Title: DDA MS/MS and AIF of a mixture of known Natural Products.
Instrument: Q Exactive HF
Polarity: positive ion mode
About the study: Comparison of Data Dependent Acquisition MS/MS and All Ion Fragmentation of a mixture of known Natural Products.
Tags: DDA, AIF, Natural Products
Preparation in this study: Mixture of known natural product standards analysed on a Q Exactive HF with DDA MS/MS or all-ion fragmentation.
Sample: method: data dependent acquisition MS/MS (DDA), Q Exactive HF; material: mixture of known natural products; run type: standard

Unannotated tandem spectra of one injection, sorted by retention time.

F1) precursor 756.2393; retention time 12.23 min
MZ & Rel. Int. \\
756.2386 & 172 \\
724.2106 & 50 \\
697.2263 & 129 \\
696.2179 & 178 \\
664.1953 & 53 \\
611.1892 & 57 \\
610.1796 & 53 \\
455.0724 & 41 \\
333.0008 & 43 \\
303.3305 & 55 \\
191.9459 & 59 \\
61.0848 & 72 \\
60.0815 & 999 \\

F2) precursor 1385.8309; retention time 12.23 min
MZ & Rel. Int. \\
693.4183 & 999 \\
675.4081 & 334 \\
501.3187 & 42 \\
479.2978 & 96 \\
461.2873 & 119 \\
77.0443 & 42 \\

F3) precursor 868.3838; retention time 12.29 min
MZ & Rel. Int. \\
753.3569 & 909 \\
731.3748 & 999 \\
715.3991 & 740 \\
715.2648 & 67 \\
697.3876 & 59 \\
551.2390 & 222 \\
529.2548 & 185 \\
513.2776 & 60 \\
511.2404 & 64 \\
315.1327 & 58 \\
219.1549 & 109 \\
175.9723 & 310 \\
145.0762 & 98 \\

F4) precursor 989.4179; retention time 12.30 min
MZ & Rel. Int. \\
737.3864 & 284 \\
735.1909 & 43 \\
715.4003 & 999 \\
697.3861 & 94 \\
535.2634 & 61 \\
513.2755 & 80 \\
495.2680 & 78 \\
479.2968 & 43 \\
361.3998 & 41 \\
303.3246 & 52 \\
219.1558 & 116 \\

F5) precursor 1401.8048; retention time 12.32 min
MZ & Rel. Int. \\
709.3922 & 999 \\
693.4183 & 626 \\
691.3820 & 257 \\
675.4080 & 212 \\
479.2970 & 50 \\
461.2879 & 69 \\

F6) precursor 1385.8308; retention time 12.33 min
MZ & Rel. Int. \\
693.4177 & 999 \\
675.4078 & 339 \\
501.3183 & 41 \\
479.2978 & 90 \\
461.2873 & 115 \\

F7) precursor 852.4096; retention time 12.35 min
MZ & Rel. Int. \\
737.3821 & 556 \\
715.4004 & 999 \\
697.3889 & 104 \\
535.2617 & 169 \\
513.2803 & 155 \\
495.2696 & 160 \\
479.2989 & 40 \\
299.1594 & 60 \\
159.9981 & 44 \\

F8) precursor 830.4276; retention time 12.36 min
MZ & Rel. Int. \\
715.4009 & 999 \\
697.3859 & 89 \\
303.3281 & 51 \\
217.0851 & 162 \\
159.9982 & 107 \\

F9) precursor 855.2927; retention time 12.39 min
MZ & Rel. Int. \\
740.2652 & 768 \\
708.2368 & 136 \\
681.2490 & 180 \\
680.2440 & 449 \\
648.2181 & 143 \\
594.2100 & 157 \\
510.1137 & 114 \\
468.1016 & 124 \\
467.0949 & 123 \\
439.1000 & 143 \\
438.0927 & 163 \\
318.0349 & 178 \\
317.0266 & 153 \\
159.9982 & 999 \\

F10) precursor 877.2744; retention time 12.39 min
MZ & Rel. Int. \\
740.2635 & 497 \\
681.2477 & 113 \\
680.2424 & 273 \\
648.2136 & 81 \\
594.2054 & 117 \\
467.0948 & 104 \\
438.0924 & 84 \\
318.0359 & 99 \\
317.0281 & 80 \\
316.0175 & 78 \\
303.3268 & 88 \\
191.9456 & 195 \\
175.9720 & 452 \\
159.9982 & 999 \\

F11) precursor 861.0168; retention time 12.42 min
MZ & Rel. Int. \\
449.9880 & 41 \\
434.0162 & 101 \\
312.9820 & 56 \\
297.0066 & 52 \\
175.9722 & 999 \\
159.9982 & 651 \\

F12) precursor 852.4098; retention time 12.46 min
MZ & Rel. Int. \\
737.3816 & 544 \\
715.5454 & 43 \\
715.4014 & 999 \\
697.3870 & 89 \\
535.2637 & 163 \\
513.2794 & 167 \\
495.2691 & 163 \\
479.2977 & 41 \\
299.1588 & 64 \\
219.1450 & 91 \\
159.9981 & 166 \\

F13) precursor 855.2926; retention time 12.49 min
MZ & Rel. Int. \\
740.2654 & 864 \\
708.2357 & 164 \\
681.2501 & 190 \\
680.2448 & 537 \\
648.2170 & 133 \\
595.2159 & 167 \\
594.2059 & 202 \\
510.1145 & 132 \\
468.0998 & 140 \\
439.1002 & 151 \\
438.0929 & 184 \\
318.0357 & 191 \\
317.0286 & 168 \\
159.9983 & 999 \\

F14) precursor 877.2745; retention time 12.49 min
MZ & Rel. Int. \\
740.2655 & 469 \\
708.2328 & 83 \\
681.2476 & 87 \\
680.2452 & 278 \\
648.2142 & 88 \\
594.2079 & 82 \\
467.0938 & 83 \\
439.0981 & 79 \\
438.0902 & 111 \\
318.0341 & 119 \\
317.0265 & 102 \\
191.9460 & 110 \\
175.9721 & 220 \\
159.9982 & 999 \\

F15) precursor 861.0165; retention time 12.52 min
MZ & Rel. Int. \\
449.9885 & 49 \\
434.0164 & 127 \\
312.9800 & 67 \\
297.0067 & 52 \\
175.9722 & 999 \\
159.9982 & 778 \\

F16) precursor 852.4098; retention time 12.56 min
MZ & Rel. Int. \\
737.3806 & 588 \\
735.5319 & 71 \\
715.4003 & 999 \\
697.3879 & 75 \\
535.2605 & 154 \\
513.2843 & 128 \\
495.2707 & 199 \\
303.3154 & 119 \\
175.9720 & 88 \\
159.9983 & 380 \\
155.9579 & 58 \\
126.9230 & 53 \\
93.9170 & 55 \\

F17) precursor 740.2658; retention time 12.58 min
MZ & Rel. Int. \\
740.2659 & 665 \\
681.2525 & 567 \\
680.2439 & 999 \\
648.2177 & 331 \\
595.2151 & 422 \\
594.2062 & 507 \\
510.1108 & 258 \\
468.1034 & 239 \\
467.0964 & 315 \\
439.1016 & 430 \\
438.0927 & 452 \\
318.0352 & 453 \\
317.0268 & 466 \\
316.0190 & 355 \\

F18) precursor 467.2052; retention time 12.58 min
MZ & Rel. Int. \\
467.2060 & 920 \\
409.4526 & 55 \\
400.8355 & 60 \\
355.0806 & 758 \\
337.0690 & 71 \\
311.0892 & 430 \\
303.3131 & 205 \\
242.9546 & 425 \\
198.9651 & 999 \\
121.8676 & 49 \\
62.9824 & 288 \\
51.9103 & 55 \\

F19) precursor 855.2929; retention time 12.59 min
MZ & Rel. Int. \\
740.2650 & 884 \\
708.2379 & 173 \\
681.2529 & 192 \\
680.2440 & 497 \\
648.2162 & 160 \\
595.2134 & 134 \\
594.2070 & 198 \\
468.1037 & 150 \\
439.1009 & 152 \\
438.0919 & 194 \\
318.0366 & 151 \\
317.0278 & 145 \\
316.0198 & 121 \\
159.9982 & 999 \\

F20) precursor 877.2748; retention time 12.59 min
MZ & Rel. Int. \\
740.2661 & 620 \\
708.2377 & 127 \\
681.2508 & 94 \\
680.2432 & 288 \\
595.2114 & 86 \\
594.2078 & 133 \\
468.1067 & 107 \\
467.0962 & 82 \\
439.1003 & 93 \\
438.0909 & 85 \\
318.0351 & 131 \\
317.0269 & 93 \\
175.9725 & 113 \\
159.9982 & 999 \\

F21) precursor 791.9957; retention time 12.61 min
MZ & Rel. Int. \\
434.0139 & 188 \\
303.3419 & 56 \\
297.0063 & 56 \\
219.1503 & 153 \\
175.9722 & 999 \\
159.9982 & 973 \\

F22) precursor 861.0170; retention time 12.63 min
MZ & Rel. Int. \\
449.9884 & 45 \\
434.0180 & 135 \\
312.9824 & 51 \\
303.3242 & 46 \\
297.0060 & 53 \\
175.9721 & 999 \\
159.9982 & 734 \\

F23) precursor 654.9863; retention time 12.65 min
MZ & Rel. Int. \\
303.3398 & 65 \\
297.0078 & 61 \\
219.1396 & 175 \\
175.9721 & 999 \\
159.9983 & 802 \\
84.1092 & 49 \\
79.0504 & 41 \\

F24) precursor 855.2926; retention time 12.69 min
MZ & Rel. Int. \\
740.2656 & 830 \\
708.2349 & 126 \\
681.2515 & 193 \\
680.2449 & 461 \\
648.2172 & 127 \\
594.2096 & 190 \\
510.1133 & 106 \\
468.1028 & 117 \\
439.1007 & 150 \\
438.0927 & 168 \\
318.0344 & 209 \\
317.0276 & 148 \\
316.0195 & 116 \\
159.9982 & 999 \\

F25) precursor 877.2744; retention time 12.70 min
MZ & Rel. Int. \\
740.2652 & 497 \\
708.2347 & 78 \\
681.2521 & 95 \\
680.2438 & 260 \\
648.2117 & 64 \\
594.2056 & 103 \\
468.1032 & 77 \\
467.0945 & 67 \\
439.0992 & 90 \\
438.0916 & 79 \\
318.0340 & 108 \\
317.0273 & 107 \\
316.0180 & 62 \\
159.9983 & 999 \\

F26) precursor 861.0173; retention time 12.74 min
MZ & Rel. Int. \\
434.0166 & 147 \\
312.9801 & 53 \\
303.3238 & 47 \\
297.0071 & 64 \\
219.1559 & 69 \\
219.1314 & 50 \\
175.9721 & 999 \\
159.9981 & 738 \\

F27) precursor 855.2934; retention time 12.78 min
MZ & Rel. Int. \\
740.2654 & 817 \\
708.2435 & 126 \\
681.2496 & 213 \\
680.2442 & 440 \\
595.2166 & 149 \\
594.2079 & 212 \\
468.1023 & 139 \\
439.1025 & 188 \\
438.0932 & 191 \\
318.0345 & 195 \\
317.0273 & 187 \\
316.0188 & 136 \\
217.0120 & 141 \\
159.9983 & 999 \\

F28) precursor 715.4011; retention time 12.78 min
MZ & Rel. Int. \\
715.4014 & 999 \\
697.3839 & 119 \\
591.0469 & 21 \\
501.3183 & 52 \\
479.3002 & 38 \\
303.3408 & 48 \\
300.1069 & 24 \\
226.1529 & 24 \\
159.9983 & 111 \\
125.8751 & 23 \\
98.9732 & 23 \\
58.0552 & 21 \\

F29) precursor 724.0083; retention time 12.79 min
MZ & Rel. Int. \\
434.0169 & 64 \\
297.0052 & 57 \\
217.1501 & 164 \\
175.9722 & 999 \\
159.9982 & 772 \\

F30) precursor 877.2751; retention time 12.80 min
MZ & Rel. Int. \\
740.2656 & 554 \\
708.2356 & 82 \\
681.2474 & 91 \\
680.2443 & 330 \\
648.2153 & 108 \\
595.2114 & 81 \\
594.2085 & 112 \\
510.1122 & 85 \\
467.0939 & 91 \\
439.0999 & 74 \\
438.0923 & 84 \\
318.0346 & 118 \\
317.0250 & 114 \\
159.9982 & 999 \\

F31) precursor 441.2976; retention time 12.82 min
MZ & Rel. Int. \\
441.2976 & 999 \\
315.1554 & 173 \\
303.3230 & 100 \\
218.0764 & 68 \\
113.0162 & 52 \\

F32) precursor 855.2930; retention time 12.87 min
MZ & Rel. Int. \\
740.2659 & 925 \\
708.2396 & 170 \\
681.2540 & 187 \\
680.2443 & 475 \\
648.2194 & 130 \\
595.2138 & 132 \\
594.2073 & 166 \\
467.0941 & 143 \\
439.1008 & 170 \\
438.0917 & 156 \\
318.0352 & 220 \\
317.0269 & 156 \\
316.0190 & 124 \\
159.9982 & 999 \\

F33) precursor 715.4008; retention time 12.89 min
MZ & Rel. Int. \\
715.4025 & 999 \\
697.3866 & 132 \\
690.7515 & 42 \\
479.2908 & 51 \\
303.3468 & 75 \\
303.3124 & 76 \\
217.0194 & 198 \\
216.9928 & 106 \\
159.9987 & 168 \\
119.9112 & 38 \\

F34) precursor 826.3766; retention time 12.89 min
MZ & Rel. Int. \\
639.9367 & 71 \\
393.7376 & 63 \\
303.3420 & 81 \\
219.1579 & 84 \\
219.1362 & 231 \\
159.9979 & 238 \\
131.0815 & 84 \\
85.0766 & 999 \\
72.9833 & 54 \\

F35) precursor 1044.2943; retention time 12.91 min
MZ & Rel. Int. \\
755.1315 & 47 \\
695.1160 & 51 \\
618.1323 & 107 \\
558.1125 & 103 \\
546.1094 & 42 \\
518.0814 & 67 \\
490.0130 & 70 \\
472.0756 & 49 \\
368.0121 & 164 \\
354.0090 & 67 \\
353.0012 & 168 \\
331.0180 & 41 \\
159.9983 & 999 \\

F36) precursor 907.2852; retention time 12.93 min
MZ & Rel. Int. \\
618.1335 & 116 \\
558.1122 & 118 \\
546.1128 & 67 \\
518.0761 & 78 \\
490.0780 & 45 \\
368.0116 & 208 \\
354.0090 & 56 \\
353.0006 & 133 \\
159.9982 & 999 \\

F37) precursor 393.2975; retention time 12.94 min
MZ & Rel. Int. \\
393.2976 & 999 \\
378.0975 & 60 \\
308.1925 & 36 \\
303.3303 & 113 \\
281.1719 & 107 \\
210.9184 & 34 \\
189.7953 & 32 \\
171.0551 & 59 \\
159.9984 & 59 \\
72.9220 & 33 \\
59.0543 & 30 \\

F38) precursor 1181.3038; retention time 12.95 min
MZ & Rel. Int. \\
695.1078 & 65 \\
618.1304 & 64 \\
558.1106 & 100 \\
490.0115 & 40 \\
368.0117 & 111 \\
353.0009 & 130 \\
303.3322 & 50 \\
159.9982 & 999 \\

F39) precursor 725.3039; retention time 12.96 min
MZ & Rel. Int. \\
574.7609 & 66 \\
405.1171 & 137 \\
303.3282 & 75 \\
301.0578 & 999 \\
273.0629 & 893 \\
272.0536 & 100 \\
218.1141 & 125 \\
218.0883 & 169 \\
175.9723 & 136 \\
159.9983 & 152 \\
123.0805 & 77 \\
109.0655 & 84 \\
107.0851 & 91 \\
95.0862 & 99 \\

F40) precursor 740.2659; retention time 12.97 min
MZ & Rel. Int. \\
740.2654 & 647 \\
681.2526 & 592 \\
680.2433 & 999 \\
648.2143 & 324 \\
595.2134 & 416 \\
594.2095 & 448 \\
510.1131 & 246 \\
468.1033 & 404 \\
467.0961 & 409 \\
439.1006 & 447 \\
438.0929 & 429 \\
318.0352 & 533 \\
317.0273 & 601 \\
316.0198 & 369 \\

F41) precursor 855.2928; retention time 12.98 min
MZ & Rel. Int. \\
740.2654 & 897 \\
681.2514 & 242 \\
680.2444 & 535 \\
648.2181 & 141 \\
595.2150 & 158 \\
594.2088 & 206 \\
510.1115 & 130 \\
468.1029 & 146 \\
439.1011 & 147 \\
438.0914 & 172 \\
318.0359 & 210 \\
317.0274 & 180 \\
316.0195 & 124 \\
159.9982 & 999 \\

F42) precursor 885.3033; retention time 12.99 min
MZ & Rel. Int. \\
770.2766 & 413 \\
738.2507 & 560 \\
710.2483 & 103 \\
678.2294 & 202 \\
596.1469 & 84 \\
496.1011 & 128 \\
468.1025 & 253 \\
450.0935 & 184 \\
346.0298 & 999 \\
345.0215 & 169 \\
330.0111 & 113 \\
325.1624 & 170 \\
267.1198 & 91 \\
159.9977 & 98 \\

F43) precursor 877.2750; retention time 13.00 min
MZ & Rel. Int. \\
740.2636 & 535 \\
708.2351 & 98 \\
681.2540 & 141 \\
680.2439 & 374 \\
648.2191 & 77 \\
594.2106 & 154 \\
468.1028 & 96 \\
439.0976 & 140 \\
438.0929 & 120 \\
318.0358 & 161 \\
317.0279 & 118 \\
316.0196 & 75 \\
219.1318 & 110 \\
159.9982 & 999 \\

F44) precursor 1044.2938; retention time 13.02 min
MZ & Rel. Int. \\
755.1407 & 49 \\
695.1178 & 49 \\
618.1321 & 110 \\
558.1100 & 121 \\
546.1110 & 42 \\
518.0816 & 48 \\
490.0102 & 41 \\
368.0086 & 132 \\
354.0086 & 70 \\
353.0008 & 153 \\
219.1547 & 55 \\
219.1290 & 97 \\
159.9982 & 999 \\

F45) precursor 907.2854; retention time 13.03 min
MZ & Rel. Int. \\
618.1320 & 98 \\
558.1066 & 100 \\
546.1115 & 53 \\
518.0796 & 79 \\
368.0145 & 161 \\
353.0001 & 127 \\
303.3251 & 75 \\
159.9982 & 999 \\

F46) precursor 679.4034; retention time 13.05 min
MZ & Rel. Int. \\
679.4078 & 999 \\
661.3909 & 630 \\
567.3665 & 111 \\
487.2982 & 102 \\
465.2831 & 228 \\
447.2689 & 287 \\
343.8608 & 54 \\
304.7104 & 54 \\
303.3445 & 113 \\
303.3075 & 112 \\
159.9984 & 178 \\
77.9537 & 50 \\

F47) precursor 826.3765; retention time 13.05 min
MZ & Rel. Int. \\
816.7065 & 67 \\
722.8166 & 61 \\
658.1179 & 63 \\
303.3320 & 290 \\
176.8338 & 52 \\
159.9984 & 144 \\
131.0818 & 62 \\
85.0766 & 999 \\

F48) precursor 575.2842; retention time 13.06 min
MZ & Rel. Int. \\
575.2814 & 999 \\
455.4123 & 29 \\
455.3309 & 139 \\
303.3258 & 42 \\
219.1518 & 84 \\
219.1277 & 66 \\
159.9990 & 34 \\
142.9385 & 70 \\
101.0299 & 31 \\
63.9192 & 40 \\

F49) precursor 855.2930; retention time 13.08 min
MZ & Rel. Int. \\
740.2654 & 987 \\
708.2377 & 188 \\
681.2509 & 205 \\
680.2439 & 534 \\
648.2177 & 166 \\
595.2125 & 143 \\
594.2067 & 204 \\
468.1042 & 143 \\
439.0994 & 148 \\
438.0910 & 148 \\
318.0357 & 221 \\
317.0276 & 196 \\
316.0188 & 160 \\
159.9981 & 999 \\

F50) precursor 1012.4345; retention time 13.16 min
MZ & Rel. Int. \\
315.1237 & 545 \\
171.0554 & 999 \\
145.0762 & 104 \\

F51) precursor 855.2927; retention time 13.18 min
MZ & Rel. Int. \\
740.2653 & 881 \\
708.2404 & 189 \\
681.2518 & 231 \\
680.2448 & 558 \\
648.2166 & 143 \\
595.2158 & 186 \\
594.2084 & 210 \\
467.0956 & 155 \\
439.0999 & 174 \\
438.0935 & 196 \\
318.0360 & 231 \\
317.0278 & 163 \\
316.0193 & 156 \\
159.9983 & 999 \\

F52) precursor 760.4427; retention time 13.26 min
MZ & Rel. Int. \\
717.2992 & 63 \\
573.0551 & 67 \\
559.1082 & 58 \\
447.5465 & 72 \\
313.0909 & 54 \\
303.3445 & 165 \\
65.8966 & 55 \\
61.0848 & 166 \\
60.0815 & 999 \\

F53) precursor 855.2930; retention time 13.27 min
MZ & Rel. Int. \\
740.2660 & 904 \\
708.2413 & 183 \\
681.2515 & 216 \\
680.2465 & 501 \\
595.2145 & 140 \\
594.2098 & 173 \\
510.1119 & 134 \\
468.1047 & 157 \\
467.0933 & 151 \\
439.1012 & 200 \\
438.0930 & 196 \\
318.0342 & 202 \\
317.0273 & 196 \\
159.9983 & 999 \\

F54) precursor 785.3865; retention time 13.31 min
MZ & Rel. Int. \\
303.3323 & 69 \\
288.0530 & 55 \\
172.8024 & 45 \\
151.0768 & 56 \\
127.0856 & 45 \\
74.0966 & 54 \\
60.0815 & 999 \\

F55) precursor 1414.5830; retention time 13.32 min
MZ & Rel. Int. \\
719.2873 & 756 \\
718.2839 & 999 \\
659.2664 & 399 \\
658.2617 & 509 \\
573.2305 & 207 \\
572.2266 & 214 \\
546.1724 & 116 \\
488.1303 & 144 \\
446.1190 & 128 \\
445.1132 & 77 \\
418.1243 & 76 \\
417.1181 & 130 \\
296.0526 & 173 \\
295.0453 & 240 \\

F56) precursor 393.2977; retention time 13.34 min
MZ & Rel. Int. \\
393.2977 & 999 \\
303.3291 & 177 \\
281.1731 & 65 \\
254.8184 & 51 \\
171.0553 & 80 \\
159.9985 & 123 \\
56.9152 & 50 \\
50.9182 & 49 \\

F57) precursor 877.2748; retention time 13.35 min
MZ & Rel. Int. \\
740.2653 & 604 \\
708.2379 & 134 \\
681.2498 & 127 \\
680.2450 & 317 \\
648.2155 & 65 \\
594.2040 & 117 \\
468.1026 & 71 \\
467.0954 & 100 \\
439.1001 & 111 \\
438.0920 & 123 \\
318.0338 & 120 \\
317.0266 & 97 \\
303.3174 & 98 \\
159.9982 & 999 \\

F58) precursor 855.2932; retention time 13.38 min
MZ & Rel. Int. \\
740.2653 & 940 \\
708.2361 & 125 \\
681.2540 & 196 \\
680.2458 & 431 \\
648.2186 & 157 \\
595.2155 & 128 \\
594.2102 & 163 \\
467.0940 & 118 \\
439.1019 & 185 \\
438.0899 & 170 \\
318.0336 & 185 \\
317.0261 & 193 \\
316.0197 & 110 \\
159.9982 & 999 \\

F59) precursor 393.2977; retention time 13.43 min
MZ & Rel. Int. \\
393.2971 & 999 \\
331.7119 & 40 \\
303.3303 & 66 \\
281.1722 & 74 \\
231.0960 & 47 \\
171.0555 & 55 \\
159.9987 & 125 \\
152.9185 & 38 \\
74.0972 & 37 \\
70.0062 & 34 \\

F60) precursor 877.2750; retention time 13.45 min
MZ & Rel. Int. \\
740.2648 & 609 \\
708.2399 & 111 \\
681.2504 & 82 \\
680.2469 & 371 \\
648.2183 & 88 \\
595.2147 & 94 \\
594.2090 & 145 \\
468.0999 & 81 \\
467.0925 & 116 \\
439.1010 & 116 \\
438.0941 & 98 \\
318.0350 & 95 \\
303.3222 & 114 \\
159.9981 & 999 \\

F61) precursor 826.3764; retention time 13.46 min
MZ & Rel. Int. \\
727.6057 & 59 \\
716.0229 & 54 \\
622.6802 & 66 \\
303.3079 & 112 \\
256.7925 & 59 \\
159.9984 & 224 \\
148.9794 & 53 \\
85.0766 & 999 \\

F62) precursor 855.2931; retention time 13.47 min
MZ & Rel. Int. \\
740.2667 & 707 \\
708.2290 & 107 \\
681.2487 & 183 \\
680.2464 & 405 \\
648.2189 & 84 \\
595.2130 & 127 \\
594.2059 & 117 \\
468.0999 & 93 \\
439.0980 & 156 \\
438.0921 & 142 \\
318.0349 & 116 \\
316.0201 & 148 \\
303.3381 & 109 \\
159.9983 & 999 \\

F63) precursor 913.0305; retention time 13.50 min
MZ & Rel. Int. \\
434.0144 & 203 \\
303.3398 & 61 \\
297.0078 & 105 \\
159.9983 & 999 \\

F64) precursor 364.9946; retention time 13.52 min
MZ & Rel. Int. \\
161.9839 & 76 \\
160.9841 & 129 \\
159.9981 & 999 \\
159.0211 & 127 \\
158.0485 & 77 \\

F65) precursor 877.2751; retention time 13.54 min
MZ & Rel. Int. \\
740.2601 & 466 \\
708.2385 & 91 \\
680.2410 & 233 \\
467.0884 & 87 \\
439.1017 & 72 \\
318.0336 & 94 \\
316.0205 & 53 \\
219.1293 & 223 \\
162.1455 & 52 \\
159.9981 & 999 \\
73.0419 & 52 \\

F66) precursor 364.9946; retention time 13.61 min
MZ & Rel. Int. \\
163.9984 & 65 \\
161.9798 & 175 \\
160.9961 & 78 \\
160.9792 & 321 \\
159.9981 & 999 \\
159.0257 & 328 \\
159.0092 & 72 \\
158.0527 & 181 \\
156.1427 & 71 \\

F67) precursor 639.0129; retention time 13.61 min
MZ & Rel. Int. \\
434.0193 & 62 \\
217.9179 & 52 \\
166.0567 & 50 \\
163.9996 & 64 \\
162.9798 & 114 \\
161.9811 & 86 \\
160.9967 & 69 \\
160.9802 & 454 \\
159.9982 & 999 \\
159.0256 & 469 \\
159.0094 & 86 \\
158.0540 & 94 \\
157.0977 & 131 \\
156.1433 & 77 \\

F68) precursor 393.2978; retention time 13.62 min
MZ & Rel. Int. \\
393.2980 & 999 \\
380.9667 & 45 \\
336.9082 & 39 \\
335.0908 & 41 \\
303.3252 & 136 \\
281.1739 & 58 \\
222.9220 & 41 \\
159.9986 & 152 \\
77.9624 & 36 \\
75.0748 & 39 \\

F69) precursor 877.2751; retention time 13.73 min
MZ & Rel. Int. \\
740.2665 & 379 \\
708.2379 & 87 \\
681.2534 & 87 \\
680.2397 & 191 \\
648.2091 & 87 \\
565.1627 & 68 \\
510.1159 & 70 \\
474.2659 & 71 \\
468.0964 & 79 \\
303.3490 & 69 \\
303.3146 & 75 \\
179.0152 & 64 \\
159.9984 & 999 \\
146.8528 & 75 \\

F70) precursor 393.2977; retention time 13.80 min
MZ & Rel. Int. \\
393.2972 & 999 \\
230.0915 & 45 \\
171.0551 & 91 \\
159.9980 & 139 \\
123.8900 & 43 \\

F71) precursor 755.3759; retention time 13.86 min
MZ & Rel. Int. \\
60.0814 & 999 \\
59.9587 & 62 \\
59.0679 & 58 \\

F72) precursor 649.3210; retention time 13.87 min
MZ & Rel. Int. \\
649.3215 & 999 \\
563.6684 & 37 \\
529.3693 & 167 \\
425.2262 & 36 \\
358.7426 & 36 \\
219.1284 & 157 \\
159.9980 & 69 \\
150.9171 & 34 \\
142.9395 & 37 \\

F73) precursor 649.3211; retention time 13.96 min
MZ & Rel. Int. \\
649.3245 & 999 \\
641.3694 & 320 \\
633.6285 & 172 \\
633.5239 & 199 \\
622.4319 & 125 \\
600.4507 & 145 \\
529.3753 & 186 \\
408.0027 & 110 \\
317.6960 & 99 \\
312.9958 & 93 \\
217.8771 & 248 \\
188.8273 & 73 \\
93.8656 & 66 \\

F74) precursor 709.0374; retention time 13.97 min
MZ & Rel. Int. \\
435.0182 & 68 \\
434.0139 & 46 \\
297.0073 & 49 \\
218.2605 & 126 \\
161.0024 & 189 \\
159.9982 & 999 \\
134.0440 & 40 \\

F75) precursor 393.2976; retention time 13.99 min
MZ & Rel. Int. \\
393.2976 & 999 \\
308.6700 & 66 \\
303.3393 & 113 \\
171.0557 & 92 \\
159.9984 & 232 \\
58.0542 & 54 \\

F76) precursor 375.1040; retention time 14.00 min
MZ & Rel. Int. \\
268.0383 & 82 \\
240.2106 & 66 \\
219.1429 & 113 \\
219.1213 & 98 \\
161.9791 & 151 \\
160.9882 & 307 \\
159.9982 & 999 \\
159.0312 & 142 \\
159.0172 & 330 \\
158.0538 & 192 \\
156.8460 & 58 \\
126.9967 & 47 \\
84.9660 & 43 \\

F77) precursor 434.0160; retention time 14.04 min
MZ & Rel. Int. \\
162.9862 & 45 \\
161.9719 & 53 \\
160.9838 & 111 \\
159.9981 & 999 \\
159.0209 & 104 \\
158.0596 & 51 \\
157.0908 & 43 \\

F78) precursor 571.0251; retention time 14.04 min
MZ & Rel. Int. \\
297.0069 & 60 \\
162.9834 & 41 \\
161.9862 & 78 \\
160.9841 & 192 \\
159.9980 & 999 \\
159.0210 & 188 \\
158.0462 & 77 \\
157.0961 & 41 \\

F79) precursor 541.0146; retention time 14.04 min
MZ & Rel. Int. \\
502.6803 & 70 \\
482.6989 & 80 \\
412.7687 & 66 \\
400.8171 & 64 \\
379.0453 & 86 \\
351.4069 & 64 \\
303.3342 & 130 \\
161.9872 & 68 \\
161.9741 & 148 \\
160.9849 & 285 \\
159.9981 & 999 \\
159.0215 & 306 \\
158.0580 & 154 \\
158.0453 & 90 \\

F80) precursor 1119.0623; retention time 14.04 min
MZ & Rel. Int. \\
1106.0795 & 78 \\
765.4661 & 60 \\
680.6144 & 55 \\
510.6539 & 58 \\
499.2356 & 53 \\
434.0164 & 265 \\
297.0060 & 78 \\
161.9819 & 97 \\
160.9896 & 140 \\
159.9981 & 999 \\
159.0305 & 103 \\
159.0144 & 138 \\
158.0493 & 115 \\
157.0932 & 69 \\

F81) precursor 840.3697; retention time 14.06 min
MZ & Rel. Int. \\
603.5045 & 41 \\
355.0644 & 52 \\
217.8450 & 75 \\
217.8190 & 217 \\
159.9983 & 184 \\
145.0759 & 999 \\
82.8921 & 46 \\

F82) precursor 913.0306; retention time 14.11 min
MZ & Rel. Int. \\
434.0174 & 264 \\
297.0070 & 78 \\
219.1282 & 100 \\
216.1135 & 46 \\
171.0559 & 56 \\
159.9982 & 999 \\

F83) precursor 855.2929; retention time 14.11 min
MZ & Rel. Int. \\
740.2660 & 714 \\
708.2375 & 103 \\
681.2607 & 144 \\
680.2480 & 390 \\
648.2154 & 161 \\
595.2149 & 118 \\
594.2084 & 182 \\
510.1116 & 123 \\
468.1027 & 128 \\
467.0971 & 101 \\
438.0970 & 98 \\
318.0354 & 175 \\
216.9156 & 421 \\
159.9982 & 999 \\

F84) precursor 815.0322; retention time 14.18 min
MZ & Rel. Int. \\
665.3505 & 40 \\
434.0182 & 159 \\
303.3232 & 65 \\
297.0077 & 75 \\
219.1372 & 115 \\
219.1126 & 66 \\
159.9983 & 999 \\

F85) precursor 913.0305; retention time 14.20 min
MZ & Rel. Int. \\
434.0159 & 214 \\
297.0082 & 83 \\
217.2226 & 129 \\
159.9981 & 999 \\

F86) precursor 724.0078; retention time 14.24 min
MZ & Rel. Int. \\
428.7816 & 65 \\
260.8068 & 68 \\
219.1438 & 73 \\
219.1222 & 153 \\
192.1777 & 81 \\
175.9722 & 999 \\
159.9982 & 954 \\
60.0815 & 109 \\

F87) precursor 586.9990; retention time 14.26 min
MZ & Rel. Int. \\
303.3267 & 140 \\
175.9721 & 999 \\
159.9980 & 435 \\

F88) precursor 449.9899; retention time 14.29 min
MZ & Rel. Int. \\
303.3306 & 115 \\
175.9722 & 999 \\
159.9983 & 238 \\
74.0970 & 68 \\

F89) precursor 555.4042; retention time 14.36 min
MZ & Rel. Int. \\
303.3228 & 51 \\
217.0076 & 184 \\
159.9986 & 117 \\
60.0815 & 999 \\

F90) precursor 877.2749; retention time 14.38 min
MZ & Rel. Int. \\
740.2694 & 240 \\
680.2419 & 111 \\
525.1464 & 47 \\
468.1057 & 59 \\
467.2076 & 213 \\
438.0916 & 55 \\
305.3238 & 57 \\
303.3410 & 70 \\
297.0062 & 53 \\
159.9982 & 999 \\
122.9250 & 54 \\
72.9493 & 47 \\

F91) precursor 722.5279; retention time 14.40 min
MZ & Rel. Int. \\
217.2652 & 105 \\
175.9728 & 46 \\
159.9984 & 116 \\
60.0815 & 999 \\
